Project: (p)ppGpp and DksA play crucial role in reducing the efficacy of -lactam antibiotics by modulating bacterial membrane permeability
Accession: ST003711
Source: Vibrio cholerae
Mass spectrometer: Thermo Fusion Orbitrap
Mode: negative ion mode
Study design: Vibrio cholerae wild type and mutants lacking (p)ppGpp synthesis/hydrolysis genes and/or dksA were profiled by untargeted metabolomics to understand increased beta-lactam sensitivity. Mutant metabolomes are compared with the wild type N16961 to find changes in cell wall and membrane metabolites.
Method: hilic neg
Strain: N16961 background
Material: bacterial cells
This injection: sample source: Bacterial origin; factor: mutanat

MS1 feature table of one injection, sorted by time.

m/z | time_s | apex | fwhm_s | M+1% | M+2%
94.0296 | 918 | 4.7e3 | 128 | - | -
134.0471 | 919 | 3.3e4 | 28 | - | -
151.0512 | 919 | 4.6e3 | 83 | - | -
506.7481 | 921 | 5.6e3 | 56 | - | -
98.0246 | 923 | 3.4e4 | 60 | - | -
280.8876 | 925 | 7.6e3 | 83 | - | -
134.9444 | 925 | 6.8e3 | 18 | - | -
384.7839 | 925 | 4.7e3 | 171 | - | -
223.0201 | 925 | 4.7e3 | 53 | - | -
134.0358 | 926 | 5.0e3 | 40 | - | -
133.9496 | 926 | 4.7e3 | 18 | - | -
185.0819 | 930 | 7.7e3 | 132 | - | -
150.9479 | 932 | 6.0e3 | 69 | - | -
588.7513 | 932 | 4.9e3 | 43 | - | -
135.0310 | 932 | 4.7e3 | 34 | - | -
566.7877 | 934 | 8.7e3 | 26 | - | -
141.0556 | 934 | 6.6e3 | 81 | - | -
176.9810 | 934 | 5.6e3 | 98 | - | -
110.8991 | 935 | 3.9e4 | 9 | - | -
123.0086 | 937 | 7.1e3 | 96 | - | -
352.9192 | 939 | 5.3e3 | 101 | - | -
370.8907 | 941 | 7.0e3 | 58 | - | -
135.0310 | 941 | 5.3e3 | 94 | - | -
256.9661 | 941 | 4.8e3 | 17 | - | -
134.0471 | 942 | 3.6e4 | 12 | - | -
394.8784 | 946 | 8.7e3 | 328 | - | -
492.8555 | 949 | 5.5e3 | 63 | - | -
134.0470 | 953 | 3.3e4 | 12 | - | -
112.9991 | 953 | 6.5e3 | 139 | - | -
116.9723 | 956 | 5.4e4 | 16 | - | -
83.0249 | 956 | 3.5e4 | 23 | - | -
112.0232 | 956 | 5.7e3 | 273 | - | -
75.0086 | 958 | 5.1e4 | 165 | - | -
143.0210 | 960 | 5.8e3 | 172 | - | -
378.9044 | 960 | 5.4e3 | 75 | - | -
370.9468 | 960 | 5.1e3 | 60 | - | -
127.0399 | 961 | 7.7e3 | 149 | - | -
232.8374 | 961 | 5.0e3 | 56 | - | -
426.8777 | 961 | 5.0e3 | 30 | - | -
164.0208 | 961 | 4.8e3 | 82 | - | -
111.0450 | 961 | 4.8e3 | 68 | - | -
664.7652 | 963 | 4.7e3 | 24 | - | -
482.8442 | 965 | 9.1e3 | 81 | - | -
171.1026 | 966 | 4.2e4 | 105 | - | -
98.0246 | 966 | 3.9e4 | 109 | - | -
236.9713 | 966 | 5.6e3 | 194 | - | -
312.9269 | 966 | 5.0e3 | 319 | - | -
157.0869 | 968 | 4.1e4 | 65 | - | -
234.9759 | 968 | 1.4e4 | 702 | - | -
290.9358 | 968 | 5.5e3 | 116 | - | -
134.0471 | 970 | 3.4e4 | 14 | - | -
201.0255 | 972 | 4.8e4 | 665 | - | -
348.7863 | 973 | 5.7e3 | 155 | - | -
484.7582 | 973 | 4.7e3 | 26 | - | -
320.7468 | 973 | 4.6e3 | 72 | - | -
173.1182 | 975 | 6.1e3 | 247 | - | -
490.7741 | 975 | 4.9e3 | 67 | - | -
116.9723 | 977 | 5.2e4 | 17 | - | -
152.0464 | 980 | 4.9e3 | 77 | - | -
115.0399 | 982 | 4.4e4 | 27 | - | -
269.2124 | 982 | 2.3e4 | 748 | - | -
468.8105 | 982 | 1.1e4 | 360 | - | -
134.9444 | 982 | 6.1e3 | 52 | - | -
75.0086 | 984 | 5.1e4 | 19 | - | -
140.0352 | 984 | 4.9e3 | 65 | - | -
116.9723 | 986 | 4.8e4 | 12 | - | -
163.0399 | 986 | 6.5e3 | 254 | - | -
158.0902 | 986 | 5.1e3 | 42 | - | -
221.0667 | 986 | 5.1e3 | 54 | - | -
127.0147 | 987 | 8.4e3 | 310 | - | -
624.7465 | 987 | 5.0e3 | 69 | - | -
566.7696 | 987 | 5.0e3 | 42 | - | -
88.0038 | 991 | 7.2e3 | 317 | - | -
352.8676 | 991 | 4.8e3 | 187 | - | -
638.7233 | 991 | 4.7e3 | 11 | - | -
314.9803 | 993 | 1.2e4 | 298 | - | -
142.0508 | 995 | 9.2e3 | 300 | - | -
272.9697 | 995 | 6.8e3 | 88 | - | -
177.0920 | 995 | 5.0e3 | 46 | - | -
136.9414 | 995 | 4.9e3 | 35 | - | -
116.9723 | 996 | 4.8e4 | 7 | - | -
134.0471 | 996 | 3.6e4 | 48 | - | -
83.0249 | 996 | 3.5e4 | 132 | - | -
191.0197 | 996 | 5.0e3 | 132 | - | -
192.9586 | 998 | 1.5e4 | 402 | - | -
408.9116 | 998 | 1.5e4 | 502 | - | -
288.8875 | 1000 | 1.2e4 | 378 | - | -
270.2158 | 1000 | 5.5e3 | 98 | - | -
72.0089 | 1002 | 4.9e3 | 60 | - | -
117.0555 | 1003 | 1.2e4 | 539 | - | -
221.0668 | 1005 | 4.6e3 | 62 | - | -
110.0246 | 1007 | 8.2e3 | 86 | - | -
116.9723 | 1009 | 5.2e4 | 18 | - | -
115.0399 | 1009 | 4.7e4 | 32 | - | -
157.0869 | 1009 | 4.0e4 | 81 | - | -
185.1183 | 1010 | 1.7e4 | 753 | - | -
174.9924 | 1012 | 3.9e4 | 562 | - | -
127.0011 | 1012 | 3.5e4 | 60 | - | -
180.8400 | 1014 | 5.5e3 | 67 | - | -
211.1340 | 1016 | 5.7e3 | 110 | - | -
111.0450 | 1019 | 5.2e3 | 170 | - | -
116.9723 | 1021 | 4.7e4 | 7 | - | -
98.9667 | 1021 | 4.6e4 | 37 | - | -
121.0391 | 1021 | 6.3e3 | 122 | - | -
129.0556 | 1023 | 4.9e4 | 48 | - | -
132.9818 | 1023 | 1.1e4 | 229 | - | -
215.0099 | 1024 | 8.4e3 | 12 | - | -
144.0664 | 1024 | 5.4e3 | 94 | - | -
506.8055 | 1024 | 5.1e3 | 51 | - | -
114.0559 | 1026 | 5.6e3 | 106 | - | -
408.7709 | 1028 | 5.9e3 | 26 | - | -
180.8399 | 1028 | 5.3e3 | 64 | - | -
134.9444 | 1030 | 6.2e3 | 37 | - | -
151.0399 | 1032 | 6.6e3 | 60 | - | -
524.7718 | 1032 | 6.3e3 | 48 | - | -
177.0920 | 1032 | 5.0e3 | 14 | - | -
171.1026 | 1033 | 3.7e4 | 12 | - | -
296.9189 | 1033 | 5.1e3 | 303 | - | -
143.9913 | 1035 | 5.6e3 | 97 | - | -
506.7479 | 1035 | 4.6e3 | 33 | - | -
468.9237 | 1037 | 4.6e3 | 16 | - | -
510.9345 | 1039 | 5.4e3 | 88 | - | -
622.7494 | 1039 | 5.2e3 | 44 | - | -
98.9667 | 1042 | 4.9e4 | 30 | - | -
254.9680 | 1044 | 1.9e4 | 705 | - | -
155.0712 | 1046 | 6.0e3 | 224 | - | -
648.7909 | 1046 | 4.8e3 | 46 | - | -
115.0399 | 1049 | 4.5e4 | 32 | - | -
159.1025 | 1049 | 9.9e3 | 526 | - | -
230.9235 | 1049 | 7.8e3 | 317 | - | -
194.9556 | 1049 | 5.5e3 | 58 | - | -
127.0011 | 1051 | 3.3e4 | 21 | - | -
270.2158 | 1051 | 5.0e3 | 55 | - | -
171.1026 | 1053 | 3.6e4 | 21 | - | -
388.9129 | 1053 | 7.5e3 | 94 | - | -
173.9574 | 1053 | 5.7e3 | 25 | - | -
143.0712 | 1054 | 4.7e4 | 21 | - | -
352.9451 | 1054 | 9.7e3 | 358 | - | -
272.8381 | 1054 | 4.8e3 | 19 | - | -
158.0902 | 1054 | 4.7e3 | 85 | - | -
218.0065 | 1056 | 1.1e4 | 347 | - | -
135.0311 | 1056 | 4.7e3 | 39 | - | -
412.9574 | 1058 | 8.5e3 | 194 | - | -
116.0351 | 1062 | 1.6e4 | 636 | - | -
183.1026 | 1062 | 6.9e3 | 445 | - | -
140.0352 | 1062 | 5.1e3 | 108 | - | -
378.8646 | 1062 | 4.8e3 | 96 | - | -
87.0086 | 1063 | 2.0e4 | 494 | - | -
384.8672 | 1063 | 1.6e4 | 603 | - | -
378.8856 | 1063 | 4.7e3 | 60 | - | -
151.0610 | 1065 | 9.1e3 | 764 | - | -
202.9874 | 1067 | 1.3e4 | 420 | - | -
566.7692 | 1067 | 6.3e3 | 27 | - | -
221.1503 | 1067 | 6.2e3 | 115 | - | -
98.0246 | 1069 | 3.5e4 | 23 | - | -
102.0195 | 1069 | 1.3e4 | 273 | - | -
111.0086 | 1069 | 5.2e3 | 72 | - | -
134.0471 | 1070 | 3.5e4 | 74 | - | -
640.7200 | 1070 | 4.9e3 | 157 | - | -
532.8421 | 1070 | 4.8e3 | 12 | - | -
117.0192 | 1074 | 2.0e4 | 210 | - | -
103.0035 | 1074 | 8.5e3 | 73 | - | -
223.0824 | 1074 | 6.6e3 | 67 | - | -
99.0450 | 1074 | 4.6e3 | 43 | - | -
143.0712 | 1076 | 4.3e4 | 39 | - | -
120.9276 | 1076 | 5.4e3 | 206 | - | -
72.0089 | 1076 | 5.2e3 | 97 | - | -
231.0062 | 1079 | 5.2e3 | 46 | - | -
336.9712 | 1079 | 5.1e3 | 185 | - | -
85.0042 | 1081 | 9.8e3 | 78 | - | -
662.7670 | 1081 | 5.6e3 | 111 | - | -
322.7441 | 1081 | 4.7e3 | 46 | - | -
98.0246 | 1083 | 4.1e4 | 36 | - | -
203.0231 | 1085 | 9.2e3 | 323 | - | -
232.8374 | 1086 | 4.8e3 | 59 | - | -
115.0399 | 1088 | 4.3e4 | 39 | - | -
202.0263 | 1088 | 9.6e3 | 67 | - | -
145.0869 | 1090 | 1.6e4 | 180 | - | -
132.0301 | 1090 | 5.6e3 | 196 | - | -
406.9495 | 1090 | 4.6e3 | 37 | - | -
362.9380 | 1092 | 7.4e3 | 44 | - | -
330.8982 | 1092 | 6.0e3 | 60 | - | -
72.9929 | 1093 | 1.7e4 | 128 | - | -
238.8011 | 1093 | 5.3e3 | 46 | - | -
550.7959 | 1093 | 4.6e3 | 16 | - | -
116.9723 | 1095 | 5.0e4 | 32 | - | -
220.1469 | 1095 | 3.5e4 | 164 | - | -
134.9444 | 1095 | 6.0e3 | 36 | - | -
506.7479 | 1097 | 5.2e3 | 37 | - | -
624.7462 | 1100 | 5.4e3 | 62 | - | -
116.9723 | 1102 | 4.7e4 | 11 | - | -
157.0869 | 1102 | 3.8e4 | 51 | - | -
336.7782 | 1102 | 4.9e3 | 71 | - | -
87.0198 | 1106 | 6.6e3 | 90 | - | -
143.9784 | 1106 | 5.5e3 | 328 | - | -
94.0296 | 1106 | 5.1e3 | 90 | - | -
176.9359 | 1106 | 4.7e3 | 159 | - | -
221.0667 | 1108 | 4.7e3 | 108 | - | -
134.8945 | 1109 | 3.5e4 | 99 | - | -
490.8574 | 1111 | 1.4e4 | 87 | - | -
114.0195 | 1113 | 1.6e4 | 473 | - | -
171.0661 | 1113 | 7.2e3 | 105 | - | -
105.0192 | 1115 | 3.3e4 | 158 | - | -
167.0713 | 1115 | 5.1e3 | 82 | - | -
131.0712 | 1117 | 1.4e4 | 363 | - | -
136.9910 | 1118 | 7.2e3 | 179 | - | -
386.8649 | 1120 | 1.0e4 | 184 | - | -
338.9889 | 1120 | 4.7e3 | 21 | - | -
115.0399 | 1122 | 4.5e4 | 9 | - | -
127.0011 | 1124 | 3.3e4 | 64 | - | -
156.0665 | 1124 | 5.2e3 | 229 | - | -
141.0304 | 1124 | 4.7e3 | 161 | - | -
286.8901 | 1127 | 2.1e4 | 659 | - | -
272.9135 | 1127 | 5.8e3 | 19 | - | -
532.8421 | 1127 | 4.6e3 | 9 | - | -
229.0018 | 1129 | 9.5e3 | 106 | - | -
662.7673 | 1131 | 5.0e3 | 71 | - | -
336.9713 | 1131 | 4.8e3 | 35 | - | -
134.0471 | 1132 | 3.7e4 | 53 | - | -
144.0746 | 1132 | 5.0e3 | 64 | - | -
129.0556 | 1134 | 4.8e4 | 55 | 11 | -
98.0246 | 1134 | 3.6e4 | 39 | - | -
310.9345 | 1136 | 2.5e4 | 585 | - | -
291.0275 | 1136 | 1.7e4 | 7 | - | -
231.0063 | 1136 | 6.9e3 | 25 | - | -
184.9943 | 1136 | 6.2e3 | 117 | - | -
147.0297 | 1136 | 5.0e3 | 43 | - | -
143.0712 | 1138 | 4.2e4 | 19 | - | -
103.0399 | 1138 | 8.9e3 | 441 | - | -
154.9472 | 1138 | 7.3e3 | 90 | - | -
124.0402 | 1139 | 1.4e4 | 417 | - | -
153.0304 | 1139 | 7.3e3 | 88 | - | -
213.1496 | 1139 | 6.8e3 | 173 | - | -
129.0304 | 1139 | 4.8e3 | 351 | - | -
157.0869 | 1141 | 4.1e4 | 90 | 14 | -
199.1340 | 1143 | 1.2e4 | 273 | - | -
91.0035 | 1143 | 1.2e4 | 576 | - | -
102.9566 | 1145 | 4.8e3 | 57 | - | -
128.0352 | 1147 | 1.6e4 | 743 | - | -
264.9610 | 1148 | 1.5e4 | 254 | - | -
115.0399 | 1150 | 5.0e4 | 26 | - | -
171.1026 | 1150 | 4.2e4 | 97 | - | -
400.7580 | 1150 | 4.6e3 | 35 | - | -
328.9007 | 1152 | 9.7e3 | 523 | - | -
99.0086 | 1152 | 9.2e3 | 51 | - | -
158.0821 | 1152 | 5.1e3 | 117 | - | -
426.8006 | 1152 | 5.0e3 | 23 | - | -
134.0471 | 1154 | 3.4e4 | 12 | - | -
117.0192 | 1154 | 1.5e4 | 62 | - | -
354.8201 | 1154 | 5.7e3 | 28 | - | -
115.0399 | 1157 | 4.7e4 | 7 | - | -
130.0508 | 1157 | 6.8e3 | 81 | - | -
169.0618 | 1159 | 5.2e3 | 32 | - | -
134.9444 | 1159 | 4.8e3 | 27 | - | -
98.0246 | 1161 | 3.6e4 | 25 | - | -
158.9117 | 1161 | 3.2e4 | 67 | - | -
169.8771 | 1161 | 2.0e4 | 140 | - | -
460.9153 | 1162 | 7.8e3 | 60 | - | -
468.8678 | 1162 | 5.3e3 | 35 | - | -
265.1481 | 1164 | 5.3e4 | 12 | 12 | -
160.9113 | 1164 | 2.8e4 | 65 | - | -
309.1747 | 1164 | 1.4e4 | 9 | - | -
353.2005 | 1164 | 9.2e3 | 11 | - | -
534.8481 | 1164 | 5.9e3 | 106 | - | -
295.2280 | 1164 | 5.9e3 | 14 | - | -
180.0877 | 1164 | 5.8e3 | 126 | - | -
115.0399 | 1166 | 4.2e4 | 44 | - | -
297.2437 | 1166 | 1.7e4 | 21 | - | -
122.0358 | 1166 | 9.0e3 | 39 | - | -
385.1016 | 1166 | 8.4e3 | 11 | - | -
421.2270 | 1166 | 6.2e3 | 14 | - | -
324.9821 | 1166 | 5.6e3 | 43 | - | -
83.0249 | 1168 | 4.5e4 | 16 | - | -
241.2174 | 1168 | 3.6e4 | 11 | 14 | -
293.1796 | 1168 | 2.9e4 | 9 | - | -
84.0089 | 1168 | 2.3e4 | 39 | - | -
409.1460 | 1168 | 1.9e4 | 9 | - | -
222.9681 | 1168 | 1.7e4 | 182 | - | -
113.0355 | 1168 | 1.2e4 | 28 | - | -
271.2281 | 1168 | 1.1e4 | 12 | - | -
100.0038 | 1168 | 1.1e4 | 356 | - | -
212.9893 | 1168 | 1.1e4 | 78 | - | -
107.0249 | 1168 | 1.0e4 | 25 | - | -
86.0246 | 1168 | 1.0e4 | 41 | - | -
240.9164 | 1168 | 8.7e3 | 235 | - | -
202.9604 | 1168 | 7.4e3 | 76 | - | -
141.0304 | 1168 | 6.1e3 | 25 | - | -
140.0464 | 1168 | 5.2e3 | 18 | - | -
267.2332 | 1170 | 1.6e4 | 9 | - | -
423.1616 | 1170 | 1.3e4 | 9 | - | -
337.2056 | 1170 | 8.6e3 | 7 | - | -
299.2593 | 1170 | 7.5e3 | 16 | - | -
172.1059 | 1170 | 5.5e3 | 136 | - | -
164.0464 | 1170 | 5.3e3 | 27 | - | -
399.1171 | 1170 | 5.3e3 | 7 | - | -
321.2107 | 1170 | 5.2e3 | 7 | - | -
269.2488 | 1171 | 4.7e4 | 11 | 17 | -
172.9578 | 1171 | 3.5e4 | 514 | - | -
119.0249 | 1171 | 6.1e3 | 46 | - | -
152.0464 | 1171 | 5.9e3 | 35 | - | -
112.0038 | 1171 | 4.7e3 | 37 | - | -
221.9707 | 1171 | 4.7e3 | 94 | - | -
138.0307 | 1171 | 4.6e3 | 51 | - | -
228.0045 | 1173 | 1.2e4 | 180 | - | -
221.1547 | 1173 | 8.8e3 | 18 | - | -
141.0920 | 1173 | 4.9e3 | 172 | - | -
438.8680 | 1173 | 4.8e3 | 115 | - | -
220.9710 | 1175 | 3.9e4 | 333 | - | -
234.1500 | 1175 | 3.3e4 | 11 | - | -
352.2131 | 1175 | 3.2e4 | 12 | 25 | -
91.0300 | 1175 | 2.6e4 | 44 | - | -
224.1657 | 1175 | 2.5e4 | 83 | 19 | -
328.1687 | 1175 | 2.2e4 | 12 | - | -
125.0355 | 1175 | 1.4e4 | 34 | - | -
97.0406 | 1175 | 1.4e4 | 43 | - | -
118.0409 | 1175 | 1.3e4 | 44 | - | -
311.2958 | 1175 | 1.3e4 | 16 | - | -
136.0515 | 1175 | 1.0e4 | 27 | - | -
330.1658 | 1175 | 8.7e3 | 11 | - | -
235.1215 | 1175 | 8.0e3 | 18 | - | -
123.0562 | 1175 | 7.6e3 | 53 | - | -
134.0358 | 1175 | 7.6e3 | 41 | - | -
338.8935 | 1175 | 7.2e3 | 94 | - | -
108.0201 | 1175 | 6.8e3 | 37 | - | -
292.1920 | 1175 | 5.5e3 | 7 | - | -
121.0405 | 1175 | 5.4e3 | 50 | - | -
297.2800 | 1175 | 5.3e3 | 11 | - | -
132.0202 | 1175 | 4.6e3 | 94 | - | -
179.0381 | 1177 | 3.7e4 | 51 | 13 | -
109.0406 | 1177 | 3.1e4 | 50 | - | -
167.9832 | 1177 | 1.6e4 | 265 | - | -
92.0252 | 1177 | 1.4e4 | 37 | - | -
95.0249 | 1177 | 1.2e4 | 182 | - | -
172.0628 | 1177 | 1.1e4 | 28 | - | -
132.0566 | 1177 | 1.1e4 | 28 | - | -
157.0519 | 1177 | 1.1e4 | 41 | - | -
171.0676 | 1177 | 1.0e4 | 20 | - | -
337.3114 | 1177 | 9.7e3 | 11 | - | -
244.9612 | 1177 | 9.3e3 | 112 | - | -
156.0012 | 1177 | 9.2e3 | 85 | - | -
82.0296 | 1177 | 7.5e3 | 18 | - | -
123.0198 | 1177 | 7.3e3 | 39 | - | -
114.9361 | 1177 | 6.0e3 | 39 | - | -
228.0082 | 1177 | 5.8e3 | 108 | - | -
144.0453 | 1177 | 5.7e3 | 39 | - | -
151.0512 | 1177 | 5.4e3 | 87 | - | -
132.9000 | 1177 | 5.1e3 | 71 | - | -
178.0621 | 1177 | 4.9e3 | 41 | - | -
467.2443 | 1178 | 1.8e4 | 11 | - | -
130.0409 | 1178 | 9.4e3 | 16 | - | -
120.0565 | 1178 | 8.4e3 | 35 | - | -
148.0259 | 1178 | 7.2e3 | 28 | - | -
167.1189 | 1178 | 6.7e3 | 18 | - | -
239.0598 | 1178 | 5.0e3 | 16 | - | -
380.8894 | 1180 | 1.1e4 | 16 | - | -
414.3592 | 1180 | 1.1e4 | 9 | - | -
206.1550 | 1180 | 8.4e3 | 7 | - | -
440.9105 | 1180 | 5.5e3 | 11 | - | -
378.9046 | 1180 | 5.0e3 | 37 | - | -
211.1340 | 1180 | 4.7e3 | 60 | - | -
106.0409 | 1182 | 4.2e4 | 35 | - | -
406.9495 | 1182 | 1.5e4 | 11 | - | -
346.9282 | 1182 | 1.2e4 | 16 | - | -
382.8865 | 1182 | 1.2e4 | 12 | - | -
408.9465 | 1182 | 1.0e4 | 12 | - | -
110.0358 | 1182 | 8.2e3 | 32 | - | -
148.0515 | 1182 | 7.7e3 | 53 | - | -
232.9791 | 1182 | 6.6e3 | 248 | - | -
344.9313 | 1182 | 6.6e3 | 28 | - | -
105.0456 | 1182 | 6.5e3 | 32 | - | -
124.0515 | 1182 | 5.9e3 | 39 | - | -
384.8835 | 1182 | 5.3e3 | 16 | - | -
442.9075 | 1182 | 5.0e3 | 9 | - | -
123.9019 | 1184 | 2.0e4 | 37 | - | -
196.9943 | 1184 | 1.6e4 | 67 | - | -
168.9805 | 1184 | 1.2e4 | 96 | - | -
125.9001 | 1184 | 1.0e4 | 27 | - | -
194.9058 | 1184 | 9.4e3 | 30 | - | -
442.8257 | 1184 | 7.6e3 | 89 | - | -
409.3115 | 1184 | 6.2e3 | 16 | - | -
416.8479 | 1184 | 5.3e3 | 46 | - | -
298.8807 | 1184 | 5.0e3 | 14 | - | -
157.1233 | 1186 | 3.3e4 | 48 | - | -
459.3271 | 1186 | 1.7e4 | 18 | 37 | -
432.8154 | 1186 | 9.8e3 | 73 | - | -
180.8400 | 1186 | 7.3e3 | 127 | - | -
436.8706 | 1186 | 6.6e3 | 388 | - | -
136.8916 | 1187 | 2.7e4 | 94 | - | -
350.8697 | 1187 | 1.7e4 | 69 | - | -
164.0208 | 1187 | 9.2e3 | 50 | - | -
519.3484 | 1187 | 6.8e3 | 12 | - | -
508.7457 | 1187 | 6.3e3 | 85 | - | -
640.7203 | 1187 | 5.5e3 | 12 | - | -
622.7499 | 1187 | 5.5e3 | 39 | - | -
213.1497 | 1187 | 4.9e3 | 73 | - | -
270.8588 | 1189 | 4.3e4 | 764 | - | -
262.9553 | 1189 | 5.1e3 | 18 | - | -
125.8989 | 1191 | 6.8e3 | 55 | - | -
572.8604 | 1191 | 5.8e3 | 41 | - | -
215.0328 | 1191 | 4.8e3 | 151 | - | -
